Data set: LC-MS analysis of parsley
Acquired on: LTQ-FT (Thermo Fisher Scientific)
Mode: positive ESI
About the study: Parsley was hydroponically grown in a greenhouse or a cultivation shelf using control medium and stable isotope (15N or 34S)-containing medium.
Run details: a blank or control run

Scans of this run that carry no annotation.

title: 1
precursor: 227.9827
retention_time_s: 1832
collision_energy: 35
peakList:
  186.8759: 100
  209.1314: 6
  210.0394: 6

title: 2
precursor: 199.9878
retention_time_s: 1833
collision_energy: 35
peakList:
  158.9230: 100
  182.0685: 5
  172.0143: 4
  97.0831: 2

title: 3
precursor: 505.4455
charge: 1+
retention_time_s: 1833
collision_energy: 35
peakList:
  255.0007: 100
  407.4817: 40
  311.3178: 40
  460.1406: 39
  445.0072: 36
  496.7978: 33
  290.9635: 24

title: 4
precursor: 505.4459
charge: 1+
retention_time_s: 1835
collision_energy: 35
peakList:
  487.9029: 100
  254.9842: 31
  313.3202: 30
  490.2744: 20
  477.3975: 20
  467.5241: 18
  486.8187: 17
  281.1235: 14
  309.2291: 13
  447.7408: 13

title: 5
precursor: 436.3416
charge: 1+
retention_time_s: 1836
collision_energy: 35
peakList:
  392.1812: 100
  391.2332: 50
  419.0282: 41
  430.8122: 11
  134.9952: 6
  397.2459: 6
  383.3406: 4

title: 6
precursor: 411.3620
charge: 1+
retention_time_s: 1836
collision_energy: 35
peakList:
  393.3417: 100
  157.0931: 48
  253.2760: 18
  189.0889: 16
  211.2707: 16
  135.1451: 14
  175.1776: 14
  168.9945: 13
  197.1551: 13
  376.1441: 12
  309.1363: 10
  255.3149: 10
  273.2773: 9
  365.3336: 7
  369.8560: 7
  187.0791: 7
  155.9559: 7
  325.2527: 6
  347.0006: 6
  203.0342: 6
  301.0122: 6
  393.9460: 5

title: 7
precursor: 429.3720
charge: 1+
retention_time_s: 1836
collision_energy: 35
peakList:
  411.4640: 100
  393.3669: 32
  317.3441: 13
  235.2306: 10
  410.1557: 8
  367.7351: 7
  271.0909: 6
  257.0520: 6
  383.4633: 5
  185.1006: 5
  225.1031: 5
  395.3601: 5
  409.2511: 5
  341.2302: 4
  366.6853: 4
  309.7065: 4
  331.0847: 4
  221.2762: 4
  275.2207: 4
  156.9048: 3
  288.1773: 3
  379.0100: 3
  386.8386: 3
  401.0446: 3
  281.1741: 3
  373.2253: 3
  175.1295: 3
  163.1556: 3
  388.9248: 3
  213.1403: 2
  303.3057: 2
  216.9086: 2

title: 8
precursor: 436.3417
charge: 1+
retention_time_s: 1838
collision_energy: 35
peakList:
  391.1703: 100
  390.2868: 9
  418.2466: 7
  148.9439: 3
  260.7255: 3
  410.9732: 2

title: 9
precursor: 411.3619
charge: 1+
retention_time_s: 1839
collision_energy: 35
peakList:
  271.2679: 100
  253.2715: 48
  329.3405: 47
  161.1568: 38
  275.2900: 38
  238.9163: 36
  175.0952: 34
  157.1068: 32
  313.3285: 30
  191.1972: 24
  287.3525: 22
  243.1189: 21
  299.2618: 19
  136.8488: 19
  184.9171: 18
  387.4274: 18
  163.0800: 18
  301.2294: 18
  396.1444: 17
  282.7634: 16
  394.3648: 16
  298.3076: 16
  236.2117: 16
  351.2723: 15
  342.3181: 15
  376.3665: 15
  149.1349: 13

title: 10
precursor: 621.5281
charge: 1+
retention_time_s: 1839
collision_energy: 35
peakList:
  575.0079: 100
  579.4633: 100
  493.8265: 88

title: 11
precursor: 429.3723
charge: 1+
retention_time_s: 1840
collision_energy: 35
peakList:
  411.4375: 100
  203.0925: 23
  393.3991: 15
  341.1726: 11
  234.9208: 11
  247.2842: 10
  323.3545: 10
  408.8576: 10
  207.0592: 10
  275.2957: 9
  208.8898: 8
  321.6587: 7
  201.1420: 6
  392.4716: 6
  351.4098: 4
  382.8833: 4
  147.1366: 4
  205.2093: 4
  370.4250: 4
  359.3330: 4
  175.2007: 4
  228.1289: 4
  385.0056: 3
  135.0595: 3
  384.3798: 3

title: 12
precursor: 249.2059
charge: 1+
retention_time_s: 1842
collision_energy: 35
peakList:
  173.0669: 100
  114.8672: 17
  231.1472: 11
  116.9052: 8
  203.0717: 6
  100.9621: 5
  175.0180: 3
  208.0836: 2
  220.9673: 2

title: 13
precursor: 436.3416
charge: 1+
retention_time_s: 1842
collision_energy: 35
peakList:
  392.1292: 100
  391.3254: 65
  324.8755: 21
  163.0877: 16
  419.2367: 10
  377.4126: 6
  216.9498: 6
  275.1848: 5
  289.1441: 5
  309.2450: 5
  419.8628: 5
  415.1874: 5
  412.3380: 5
  279.2976: 5
  352.8409: 4
  382.2140: 4
  177.1185: 3

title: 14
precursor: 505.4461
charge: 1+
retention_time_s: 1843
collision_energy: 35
peakList:
  313.1203: 100
  255.2350: 95
  465.7730: 30
  484.6530: 25
  407.4851: 19
  420.0462: 16
  311.1891: 15
  461.4525: 14
  487.5253: 14
  476.2408: 12
  371.0627: 12

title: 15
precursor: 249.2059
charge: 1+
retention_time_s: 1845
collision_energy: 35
peakList:
  173.0459: 100
  114.8967: 40
  231.0859: 17
  175.0244: 12
  117.0126: 9
  221.1078: 5
  100.8978: 4
  190.9284: 4
  192.8795: 4
  203.2391: 4
  208.0018: 3

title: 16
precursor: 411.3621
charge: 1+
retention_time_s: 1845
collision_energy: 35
peakList:
  393.3292: 100
  156.9307: 36
  310.3658: 27
  201.1140: 14
  271.0695: 13
  370.0148: 13
  281.3320: 13
  205.1496: 12
  327.1248: 10
  253.2727: 10
  185.1427: 9
  147.0903: 8
  122.9213: 8
  395.8872: 8
  158.9355: 7
  211.1805: 7
  161.0095: 7
  117.0286: 7
  297.1353: 7
  173.9096: 6
  351.3504: 6
  401.3718: 6
  173.1911: 6
  219.0732: 5
  287.9508: 5
  141.9595: 5
  367.2407: 5

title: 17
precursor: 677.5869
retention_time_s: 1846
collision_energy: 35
peakList:
  233.1911: 100
  619.6951: 37
  368.6145: 31

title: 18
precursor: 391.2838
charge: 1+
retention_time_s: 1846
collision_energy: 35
peakList:
  148.9009: 100
  280.0147: 25
  149.9528: 24
  166.9135: 19
  375.1772: 9
  382.8343: 6
  251.1122: 6
  168.1331: 5
  377.3162: 5
  302.2603: 4
  351.1101: 4
  329.1376: 4
  202.1916: 4
  279.0064: 4

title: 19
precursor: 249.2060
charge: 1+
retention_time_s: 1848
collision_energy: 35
peakList:
  173.0381: 100
  114.9693: 41
  231.0931: 25
  116.9375: 11
  175.0410: 4
  101.1218: 3
  193.1554: 3
  208.1215: 2
  204.7793: 2
  203.0510: 2
  133.0958: 2

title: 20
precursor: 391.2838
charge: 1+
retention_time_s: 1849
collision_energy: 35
peakList:
  149.0000: 100
  347.3581: 23
  350.8082: 16
  280.0955: 15
  150.0460: 14
  363.8762: 12
  371.2220: 10
  383.3087: 9
  278.9176: 6
  334.2470: 5
  167.0614: 4
  275.1965: 4
  357.2478: 4
  167.9525: 4
  117.0174: 4

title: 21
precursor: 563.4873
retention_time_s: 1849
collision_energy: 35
peakList:
  255.2372: 100
  545.2396: 90
  546.4911: 50
  521.7510: 46
  315.0291: 46
  534.0158: 43
  535.4460: 43
  520.5790: 35
  325.7938: 32
  414.4185: 21

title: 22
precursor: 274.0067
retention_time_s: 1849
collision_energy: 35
peakList:
  256.2106: 100
  232.9804: 79
  255.2117: 42
  217.2261: 39
  161.8402: 21
  228.2564: 14
  95.1122: 14
  211.0452: 13

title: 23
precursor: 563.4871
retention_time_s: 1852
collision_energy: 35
peakList:
  545.3289: 100
  312.8288: 69
  255.0903: 33
  549.6548: 29
  371.3956: 22
  540.7145: 22
  502.4798: 20
  369.0048: 17
  546.3281: 17
  539.0596: 17
  197.0742: 16
  251.0914: 16
  386.9625: 11

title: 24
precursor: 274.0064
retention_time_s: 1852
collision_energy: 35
peakList:
  255.2565: 100
  232.9639: 42
  149.0819: 22
  256.1741: 19
  201.2214: 12
  251.0257: 11
  206.0196: 11
  268.2280: 11
  231.9481: 11
  154.0320: 10
  218.2413: 8
  159.1369: 8
  257.7185: 8
  245.2407: 8
  189.1696: 7
  164.1116: 6
  246.0306: 5

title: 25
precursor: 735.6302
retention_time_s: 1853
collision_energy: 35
peakList:
  696.9437: 100

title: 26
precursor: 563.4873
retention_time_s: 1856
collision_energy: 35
peakList:
  313.0486: 100
  546.3050: 39
  545.3367: 29
  553.5056: 23
  245.2928: 18
  483.7004: 16
  535.5434: 16
  309.1763: 15
  415.8032: 14
  403.3293: 13
  307.7089: 10

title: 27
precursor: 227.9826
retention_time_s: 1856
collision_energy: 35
peakList:
  186.9242: 100
  209.0898: 7
  210.0313: 5
  191.1491: 3
  207.2436: 3
  204.9297: 2
  80.9787: 2
  154.1491: 2

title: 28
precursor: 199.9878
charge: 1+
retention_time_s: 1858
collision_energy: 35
peakList:
  158.9143: 100
  182.1196: 11
  97.1252: 3
  82.9552: 3
  176.9291: 3
  97.9169: 3
  164.1673: 3
  128.9689: 2

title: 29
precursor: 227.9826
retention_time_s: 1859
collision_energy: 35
peakList:
  186.9900: 100
  191.2176: 4
  182.9182: 3

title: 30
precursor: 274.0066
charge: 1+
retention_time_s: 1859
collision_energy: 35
peakList:
  256.1898: 100
  255.1047: 100
  233.0442: 70
  227.0409: 44
  241.8541: 29
  261.3132: 25
  246.2886: 19
  264.9345: 17
  171.8852: 17
  177.1425: 16
  202.9047: 14
  228.1219: 14
  228.9869: 14
  250.7526: 12
  216.1761: 10

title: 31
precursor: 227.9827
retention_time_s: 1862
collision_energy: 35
peakList:
  186.8490: 100
  209.1145: 8
  184.9779: 6
  204.9592: 4
  210.1455: 3
  181.2260: 3

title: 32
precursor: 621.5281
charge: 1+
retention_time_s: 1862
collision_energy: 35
peakList:
  371.3213: 100
  541.3758: 81
  603.2507: 81
  598.2588: 30
  241.2386: 27
  313.1898: 27

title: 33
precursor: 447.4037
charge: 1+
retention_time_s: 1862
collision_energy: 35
peakList:
  429.3608: 100
  313.3599: 48
  430.3595: 26
  411.4819: 16
  393.6719: 14
  322.0007: 12
  251.2798: 12
  418.9986: 12
  405.0769: 12
  431.4625: 10

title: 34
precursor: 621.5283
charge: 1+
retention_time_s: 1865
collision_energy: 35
peakList:
  575.8354: 100
  612.9230: 52
  475.5551: 52
  580.5409: 49
  302.2912: 49
  306.9186: 42
  233.1704: 35
  592.3095: 35
  575.1874: 32
  563.3071: 29
  487.4711: 29
  255.0589: 29

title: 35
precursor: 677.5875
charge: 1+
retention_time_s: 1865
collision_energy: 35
peakList:
  369.3343: 100
  669.1876: 72
  658.9533: 53
  399.5730: 47

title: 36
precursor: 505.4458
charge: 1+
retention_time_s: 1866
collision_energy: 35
peakList:
  312.9403: 100
  487.0823: 57
  300.1262: 50
  475.1692: 48
  442.1486: 40
  443.6532: 35
  460.1751: 35
  488.5788: 35
  446.1622: 32
  464.0147: 30
  494.2957: 30
  329.2952: 27
  233.2508: 27
  442.7912: 25
  175.1584: 17

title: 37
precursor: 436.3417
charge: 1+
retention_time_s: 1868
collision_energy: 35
peakList:
  392.1654: 100
  391.3236: 38
  419.4193: 18
  395.2224: 10
  345.3036: 6
  393.1797: 4
  149.1007: 4
  322.3886: 4
  381.3181: 3
  401.3622: 3
  416.7417: 3
  409.1513: 3
  146.8697: 3
  179.1307: 3

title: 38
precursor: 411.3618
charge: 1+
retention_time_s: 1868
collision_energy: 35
peakList:
  369.9251: 100
  157.0760: 95
  175.1064: 74
  213.1275: 68
  148.9105: 43
  171.1134: 36
  211.0746: 28
  183.0820: 26
  323.0371: 26
  133.1071: 20
  367.4471: 18
  225.2623: 18
  375.7039: 18
  405.8166: 15
  350.3963: 15
  161.0802: 15
  396.1906: 15
  177.1468: 15
  185.2264: 13
  298.8144: 13
  142.1666: 12
  313.3145: 12
  173.1977: 12
  249.1297: 12
  128.8982: 11
  310.2663: 11
  383.2828: 11

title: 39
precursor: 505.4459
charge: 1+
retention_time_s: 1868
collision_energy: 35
peakList:
  255.1373: 100
  468.8308: 78
  486.7527: 72
  407.3416: 69
  282.3246: 57
  313.2003: 56
  314.8820: 54
  475.1378: 48
  459.3706: 38
  446.9905: 35
  196.9589: 17

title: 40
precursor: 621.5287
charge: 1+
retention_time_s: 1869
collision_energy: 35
peakList:
  313.1122: 100
  338.7851: 69
  562.9604: 54
  327.2645: 46
  367.2680: 40
  603.0247: 40
  196.8018: 34
  221.1338: 34
  594.0472: 31
  383.6871: 25
